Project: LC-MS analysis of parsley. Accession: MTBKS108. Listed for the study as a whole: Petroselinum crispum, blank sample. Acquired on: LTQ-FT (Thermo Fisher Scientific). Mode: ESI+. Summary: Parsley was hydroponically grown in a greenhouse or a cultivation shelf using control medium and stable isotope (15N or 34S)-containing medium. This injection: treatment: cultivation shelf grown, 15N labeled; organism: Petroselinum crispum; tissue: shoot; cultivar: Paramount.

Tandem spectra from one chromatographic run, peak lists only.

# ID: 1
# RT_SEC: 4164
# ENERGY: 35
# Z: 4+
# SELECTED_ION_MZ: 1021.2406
| MZ | I(rel) |
| ----- | ----- |
| 611.518 | 0.16 |
| 864.161 | 0.18 |
| 950.335 | 0.33 |
| 961.255 | 0.18 |
| 975.815 | 0.34 |
| 976.478 | 0.32 |
| 982.461 | 0.15 |
| 984.487 | 0.21 |
| 987.374 | 0.48 |
| 991.199 | 0.42 |
| 991.956 | 1.00 |
| 996.012 | 0.20 |
| 1004.891 | 0.15 |
| 1091.015 | 0.15 |
| 1091.669 | 0.18 |
| 1092.414 | 0.28 |
| 1109.499 | 0.28 |
| 1110.387 | 0.25 |
| 1175.890 | 0.30 |
| 1211.466 | 0.47 |
| 1212.119 | 0.25 |
| 1277.761 | 0.16 |
| 1289.625 | 0.21 |
| 1348.030 | 0.17 |
| 1349.031 | 0.59 |
| 1414.849 | 0.25 |
| 1488.134 | 0.16 |
| 1543.074 | 0.26 |

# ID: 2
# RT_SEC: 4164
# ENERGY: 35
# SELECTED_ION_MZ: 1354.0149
| MZ | I(rel) |
| ----- | ----- |
| 491.307 | 0.72 |
| 579.260 | 0.43 |
| 651.513 | 0.35 |
| 825.617 | 0.16 |
| 1132.814 | 0.24 |
| 1213.750 | 0.38 |
| 1247.957 | 0.49 |
| 1291.572 | 0.63 |
| 1335.797 | 0.51 |
| 1345.027 | 1.00 |

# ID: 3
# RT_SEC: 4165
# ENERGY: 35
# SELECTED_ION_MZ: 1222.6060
| MZ | I(rel) |
| ----- | ----- |
| 555.183 | 0.04 |
| 644.165 | 0.03 |
| 665.886 | 0.07 |
| 759.967 | 0.03 |
| 766.063 | 0.06 |
| 767.182 | 0.12 |
| 777.996 | 0.08 |
| 866.051 | 0.09 |
| 877.546 | 0.05 |
| 878.240 | 0.08 |
| 878.985 | 0.10 |
| 879.587 | 0.08 |
| 890.197 | 0.06 |
| 958.842 | 0.06 |
| 966.245 | 0.04 |
| 978.242 | 0.21 |
| 979.565 | 0.03 |
| 990.217 | 0.33 |
| 991.328 | 0.04 |
| 997.890 | 0.03 |
| 1038.418 | 0.03 |
| 1060.434 | 0.05 |
| 1070.206 | 0.05 |
| 1090.084 | 1.00 |
| 1091.273 | 0.29 |
| 1138.863 | 0.03 |
| 1188.052 | 0.04 |
| 1208.844 | 0.04 |

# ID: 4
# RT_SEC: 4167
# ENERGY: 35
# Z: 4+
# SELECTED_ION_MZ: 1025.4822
| MZ | I(rel) |
| ----- | ----- |
| 813.423 | 0.18 |
| 821.810 | 0.28 |
| 822.668 | 0.19 |
| 867.660 | 0.32 |
| 868.658 | 0.19 |
| 907.184 | 0.26 |
| 908.259 | 0.39 |
| 909.134 | 0.18 |
| 923.182 | 0.26 |
| 958.218 | 0.67 |
| 959.129 | 0.59 |
| 991.441 | 0.44 |
| 995.820 | 0.47 |
| 1009.009 | 0.66 |
| 1010.044 | 0.35 |
| 1089.576 | 0.19 |
| 1090.978 | 0.68 |
| 1091.950 | 0.89 |
| 1092.956 | 0.31 |
| 1141.753 | 1.00 |
| 1142.977 | 0.18 |
| 1195.343 | 0.23 |
| 1198.751 | 0.29 |
| 1227.433 | 0.94 |
| 1228.357 | 0.67 |
| 1356.864 | 0.19 |
| 1383.747 | 0.77 |
| 1384.643 | 0.27 |

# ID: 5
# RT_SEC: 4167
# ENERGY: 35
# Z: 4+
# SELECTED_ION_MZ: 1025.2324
| MZ | I(rel) |
| ----- | ----- |
| 813.386 | 0.34 |
| 821.551 | 0.28 |
| 822.714 | 0.27 |
| 908.275 | 0.43 |
| 909.019 | 0.27 |
| 922.854 | 0.38 |
| 958.141 | 1.00 |
| 959.289 | 0.49 |
| 979.581 | 0.26 |
| 980.283 | 0.27 |
| 990.589 | 0.24 |
| 991.424 | 0.64 |
| 995.448 | 0.41 |
| 1008.725 | 0.60 |
| 1009.625 | 0.43 |
| 1090.801 | 0.55 |
| 1091.563 | 0.79 |
| 1092.374 | 0.67 |
| 1117.707 | 0.25 |
| 1141.497 | 0.49 |
| 1142.323 | 0.32 |
| 1199.093 | 0.24 |
| 1226.567 | 0.34 |
| 1227.430 | 0.80 |
| 1228.283 | 0.54 |
| 1277.558 | 0.32 |
| 1383.460 | 0.84 |
| 1384.377 | 0.53 |

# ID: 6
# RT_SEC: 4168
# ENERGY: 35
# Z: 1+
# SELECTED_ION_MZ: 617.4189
| MZ | I(rel) |
| ----- | ----- |
| 209.163 | 0.02 |
| 221.128 | 0.13 |
| 225.149 | 0.04 |
| 233.258 | 0.05 |
| 275.248 | 0.02 |
| 364.433 | 0.04 |
| 409.224 | 0.02 |
| 431.464 | 0.03 |
| 441.525 | 0.02 |
| 511.543 | 0.04 |
| 525.426 | 1.00 |
| 543.492 | 0.02 |
| 563.586 | 0.03 |
| 581.595 | 0.13 |
| 599.484 | 0.47 |

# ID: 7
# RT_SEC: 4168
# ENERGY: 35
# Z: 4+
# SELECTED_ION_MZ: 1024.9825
| MZ | I(rel) |
| ----- | ----- |
| 822.293 | 0.34 |
| 868.133 | 0.33 |
| 898.880 | 0.24 |
| 906.912 | 0.22 |
| 907.741 | 0.46 |
| 908.586 | 0.40 |
| 922.938 | 0.42 |
| 957.727 | 0.34 |
| 958.593 | 0.35 |
| 959.506 | 0.21 |
| 985.599 | 0.25 |
| 991.057 | 0.36 |
| 995.481 | 0.79 |
| 1007.948 | 0.31 |
| 1008.931 | 0.26 |
| 1090.933 | 0.30 |
| 1091.536 | 0.62 |
| 1117.221 | 0.28 |
| 1140.463 | 0.20 |
| 1141.529 | 0.73 |
| 1142.363 | 0.30 |
| 1198.714 | 0.26 |
| 1226.526 | 0.27 |
| 1227.425 | 0.99 |
| 1228.434 | 0.41 |
| 1382.646 | 0.19 |
| 1383.847 | 1.00 |
| 1410.311 | 0.35 |

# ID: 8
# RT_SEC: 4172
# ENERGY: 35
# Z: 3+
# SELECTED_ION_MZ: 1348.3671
| MZ | I(rel) |
| ----- | ----- |
| 629.303 | 0.10 |
| 707.463 | 0.20 |
| 927.887 | 0.12 |
| 934.792 | 0.32 |
| 1138.831 | 0.42 |
| 1233.864 | 0.21 |
| 1254.604 | 0.11 |
| 1263.706 | 0.17 |
| 1268.083 | 0.37 |
| 1288.842 | 0.19 |
| 1312.540 | 0.25 |
| 1327.687 | 0.87 |
| 1382.767 | 1.00 |
| 1399.955 | 0.28 |
| 1433.792 | 0.17 |
| 1491.514 | 0.37 |
| 1567.109 | 0.45 |
| 1585.073 | 0.23 |
| 1633.901 | 0.86 |
| 1707.677 | 0.22 |
| 1748.717 | 0.24 |
| 1986.675 | 0.11 |

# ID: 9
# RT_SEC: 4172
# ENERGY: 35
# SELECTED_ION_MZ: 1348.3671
| MZ | I(rel) |
| ----- | ----- |
| 591.306 | 0.30 |
| 808.359 | 0.97 |
| 842.675 | 0.29 |
| 1199.840 | 0.36 |
| 1260.385 | 0.60 |
| 1275.288 | 0.73 |
| 1312.961 | 1.00 |

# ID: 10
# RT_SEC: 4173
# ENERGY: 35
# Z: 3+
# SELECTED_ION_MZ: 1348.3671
| MZ | I(rel) |
| ----- | ----- |
| 495.208 | 0.09 |
| 501.436 | 0.16 |
| 593.184 | 0.09 |
| 959.813 | 0.26 |
| 964.366 | 0.12 |
| 1014.734 | 0.09 |
| 1052.373 | 0.13 |
| 1083.836 | 0.45 |
| 1089.025 | 0.27 |
| 1089.803 | 0.61 |
| 1090.670 | 0.14 |
| 1138.761 | 0.58 |
| 1227.449 | 0.45 |
| 1309.883 | 0.12 |
| 1320.488 | 0.45 |
| 1383.970 | 0.24 |
| 1491.036 | 0.17 |
| 1491.684 | 0.32 |
| 1575.060 | 0.34 |
| 1590.330 | 0.19 |
| 1624.654 | 1.00 |
| 1627.700 | 0.09 |
| 1632.750 | 0.18 |
| 1633.624 | 0.09 |
| 1634.263 | 0.25 |
| 1635.276 | 0.24 |
| 1637.288 | 0.13 |
| 1640.907 | 0.09 |

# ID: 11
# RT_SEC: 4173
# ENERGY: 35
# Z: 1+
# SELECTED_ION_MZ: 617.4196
| MZ | I(rel) |
| ----- | ----- |
| 203.133 | 0.02 |
| 207.071 | 0.03 |
| 209.100 | 0.02 |
| 221.049 | 0.11 |
| 224.995 | 0.05 |
| 233.190 | 0.03 |
| 247.244 | 0.02 |
| 251.300 | 0.02 |
| 261.193 | 0.03 |
| 287.145 | 0.04 |
| 299.189 | 0.02 |
| 364.417 | 0.03 |
| 377.293 | 0.05 |
| 387.311 | 0.03 |
| 391.389 | 0.03 |
| 431.290 | 0.03 |
| 459.431 | 0.05 |
| 507.489 | 0.03 |
| 511.525 | 0.05 |
| 525.431 | 1.00 |
| 559.660 | 0.02 |
| 581.571 | 0.05 |
| 598.525 | 0.05 |
| 599.599 | 0.36 |

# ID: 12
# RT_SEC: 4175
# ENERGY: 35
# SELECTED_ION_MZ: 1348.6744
| MZ | I(rel) |
| ----- | ----- |
| 495.374 | 0.20 |
| 885.804 | 0.18 |
| 927.776 | 0.44 |
| 1002.925 | 0.25 |
| 1084.670 | 0.62 |
| 1089.866 | 0.33 |
| 1158.543 | 0.18 |
| 1177.125 | 0.14 |
| 1218.411 | 0.20 |
| 1279.287 | 1.00 |
| 1297.958 | 0.16 |
